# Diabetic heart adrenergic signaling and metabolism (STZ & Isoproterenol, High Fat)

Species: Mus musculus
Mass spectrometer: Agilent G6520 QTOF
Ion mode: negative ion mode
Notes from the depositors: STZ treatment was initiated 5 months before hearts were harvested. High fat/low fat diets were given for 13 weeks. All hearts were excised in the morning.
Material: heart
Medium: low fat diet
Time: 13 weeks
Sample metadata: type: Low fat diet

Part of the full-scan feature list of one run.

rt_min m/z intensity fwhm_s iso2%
14.59 381.083 1.0e3 17 -
14.59 419.049 8.2e2 13 -
14.59 248.966 7.7e2 6 -
14.60 114.976 8.4e2 11 -
14.60 461.267 7.9e2 8 -
14.62 345.085 8.6e2 8 -
14.64 204.908 2.6e3 95 -
14.65 180.949 8.7e2 44 -
14.65 405.152 7.7e2 17 -
14.69 249.023 8.0e2 6 -
14.70 442.126 9.0e2 54 -
14.75 210.996 1.1e3 6 -
14.80 154.930 3.1e3 12 -
14.82 274.049 1.0e3 13 -
14.85 472.240 7.7e2 41 -
14.90 280.230 1.3e3 127 -
14.92 461.262 1.1e3 49 -
15.02 447.265 9.1e2 30 -
15.04 245.081 2.8e3 11 -
15.04 399.024 1.4e3 12 -
15.07 515.266 9.7e2 8 -
15.09 154.938 3.6e3 34 -
15.09 294.816 7.9e2 31 -
15.10 461.270 9.6e2 8 -
15.12 276.983 2.3e3 9 -
15.12 249.027 1.1e3 25 -
15.17 503.261 9.7e2 42 -
15.17 515.272 8.4e2 40 -
15.20 407.273 1.3e3 10 -
15.22 938.982 1.0e3 186 -
15.22 248.966 8.2e2 12 -
15.25 282.246 1.2e3 71 -
15.28 256.232 9.1e2 10 -
15.32 145.056 8.4e2 54 -
15.35 461.264 1.3e3 18 -
15.35 513.285 1.0e3 134 -
15.38 274.046 1.5e3 77 -
15.38 503.265 8.5e2 13 -
15.40 289.108 3.4e3 10 -
15.40 272.050 1.6e3 9 -
15.40 271.094 9.4e2 9 -
15.42 447.262 9.2e2 38 -
15.42 693.957 9.1e2 96 -
15.43 482.998 2.0e3 12 -
15.43 208.930 2.0e3 14 -
15.43 467.025 1.8e3 11 -
15.47 387.112 1.0e3 12 -
15.48 116.957 1.3e3 20 -
15.50 132.932 1.1e3 12 -
15.50 210.919 1.0e3 20 -
15.52 461.263 1.3e3 27 -
15.52 388.123 1.0e3 19 -
15.53 470.246 1.4e3 103 -
15.55 345.081 1.6e3 40 -
15.57 489.271 1.3e3 8 -
15.57 122.965 1.3e3 80 -
15.58 236.858 1.2e3 24 -
15.62 488.272 9.0e2 10 -
15.63 248.968 8.2e2 18 -
15.65 345.075 1.7e3 6 -
15.65 132.933 8.5e2 39 -
15.68 249.028 9.0e2 25 -
15.68 443.124 8.3e2 35 -
15.68 529.276 8.0e2 37 -
15.72 167.032 9.8e2 5 -
15.73 272.083 3.0e3 30 -
15.73 346.024 8.5e2 16 -
15.75 182.054 3.2e3 23 -
15.75 487.273 2.5e3 261 -
15.75 258.915 1.3e3 87 -
15.75 244.053 9.9e2 18 -
15.75 401.984 8.7e2 22 -
15.75 288.061 8.1e2 32 -
15.75 991.932 7.7e2 68 -
15.77 242.074 2.2e3 23 -
15.77 194.902 1.1e3 23 -
15.77 218.031 9.8e2 23 -
15.77 503.261 9.6e2 43 -
15.77 244.056 9.2e2 17 -
15.78 96.968 2.6e3 16 -
15.78 122.978 2.3e3 15 -
15.78 116.954 1.1e3 12 -
15.80 95.960 1.1e3 20 -
15.80 366.008 8.4e2 31 -
15.82 345.082 1.8e3 62 -
15.82 489.266 1.5e3 109 -
15.82 347.081 8.2e2 17 -
15.83 198.949 1.3e3 74 -
15.83 143.043 1.0e3 28 -
15.85 447.269 1.0e3 12 -
15.86 78.957 1.5e3 23 -
15.88 174.950 8.7e2 18 -
15.88 167.032 7.7e2 6 -
15.90 247.037 2.0e3 183 -
15.91 210.924 1.3e3 40 -
15.93 938.982 1.1e3 515 -
15.93 145.059 8.6e2 17 -
15.95 116.955 1.3e3 6 -
15.98 116.957 1.2e3 45 -
16.00 488.278 8.2e2 10 -
16.03 249.031 1.1e3 28 -
16.06 515.276 9.9e2 21 -
16.08 274.047 1.4e3 90 -
16.08 242.077 1.1e3 7 -
16.08 693.959 1.0e3 267 -
16.08 196.900 9.0e2 9 -
16.13 501.254 8.0e2 25 -
16.15 489.271 1.2e3 16 -
16.18 714.152 2.0e3 13 -
16.20 146.041 9.6e2 36 -
16.21 214.912 8.7e2 18 -
16.21 248.966 8.2e2 20 -
16.21 347.086 8.0e2 32 -
16.21 196.902 7.9e2 11 -
16.21 120.036 7.7e2 4 -
16.25 248.970 9.0e2 27 -
16.26 1121.999 8.2e2 120 -
16.30 470.247 1.2e3 71 -
16.33 78.958 1.8e3 14 -
16.35 916.448 1.0e3 13 -
16.36 463.262 8.4e2 26 -
16.36 488.268 8.2e2 22 -
16.40 174.951 1.0e3 25 -
16.40 443.124 8.3e2 25 -
16.41 174.055 7.8e2 55 -
16.45 198.950 1.6e3 60 -
16.46 210.927 1.6e3 12 -
16.48 156.936 8.6e2 5 -
16.50 501.263 7.9e2 10 -
16.51 116.954 1.0e3 9 -
16.51 196.903 9.3e2 19 -
16.53 489.268 1.5e3 119 -
16.54 503.265 8.4e2 37 -
16.54 132.932 7.7e2 35 -
16.58 325.018 2.1e3 197 -
16.58 194.910 1.2e3 13 -
16.58 282.245 1.0e3 19 -
16.61 310.896 9.5e2 24 -
16.63 196.898 9.4e2 8 -
16.64 308.067 1.0e3 14 -
16.66 327.018 8.6e2 17 -
16.68 122.965 1.4e3 178 -
16.73 714.152 2.4e3 18 -
16.74 959.956 1.2e3 108 -
16.74 214.911 1.2e3 38 -
16.76 473.267 7.8e2 23 -
16.78 258.916 1.9e3 57 -
16.78 197.804 8.6e2 21 -
16.79 336.891 8.6e2 32 -
16.84 116.958 1.3e3 15 -
16.86 174.953 1.1e3 29 -
16.86 1112.972 7.7e2 13 -
16.88 248.968 9.0e2 43 -
16.89 220.884 9.6e2 20 -
16.89 435.276 8.3e2 25 -
16.93 194.905 1.4e3 23 -
16.93 249.030 9.4e2 70 -
16.98 463.268 9.3e2 23 -
16.99 503.263 7.9e2 18 -
17.03 488.265 7.9e2 18 -
17.04 116.952 1.1e3 9 -
17.08 159.009 7.9e2 22 -
17.11 501.259 8.0e2 29 -
17.14 434.288 9.5e2 51 -
17.16 174.953 1.0e3 33 -
17.24 447.265 1.3e3 215 -
17.26 112.049 1.1e3 18 -
17.27 268.898 8.6e2 9 -
17.29 116.954 1.3e3 26 -
17.36 581.352 8.5e2 12 -
17.37 345.082 1.2e3 80 -
17.41 828.975 1.7e3 474 -
17.42 194.905 1.5e3 18 -
17.42 328.053 7.7e2 18 -
17.47 488.271 7.8e2 7 -
17.51 433.287 3.1e3 290 -
17.51 248.967 8.0e2 85 -
17.52 174.950 1.1e3 7 -
17.52 473.262 7.8e2 16 -
17.54 581.357 8.5e2 60 -
17.57 282.244 8.3e2 12 -
17.59 435.272 8.5e2 35 -
17.64 194.904 1.4e3 30 -
17.64 116.952 1.2e3 20 -
17.67 174.954 1.2e3 6 -
17.72 282.246 1.1e3 58 -
17.72 201.021 8.7e2 79 -
17.72 366.881 8.1e2 25 -
17.74 449.281 1.2e3 185 -
17.76 134.893 9.2e2 13 -
17.76 174.950 8.8e2 5 -
17.80 258.916 2.3e3 72 -
17.80 280.230 1.2e3 80 -
17.80 256.232 8.0e2 10 -
17.82 274.046 8.9e2 25 -
17.82 249.031 7.9e2 33 -
17.87 174.954 1.1e3 8 -
17.94 515.267 8.2e2 11 -
17.95 194.907 1.3e3 12 -
17.95 390.244 1.1e3 32 -
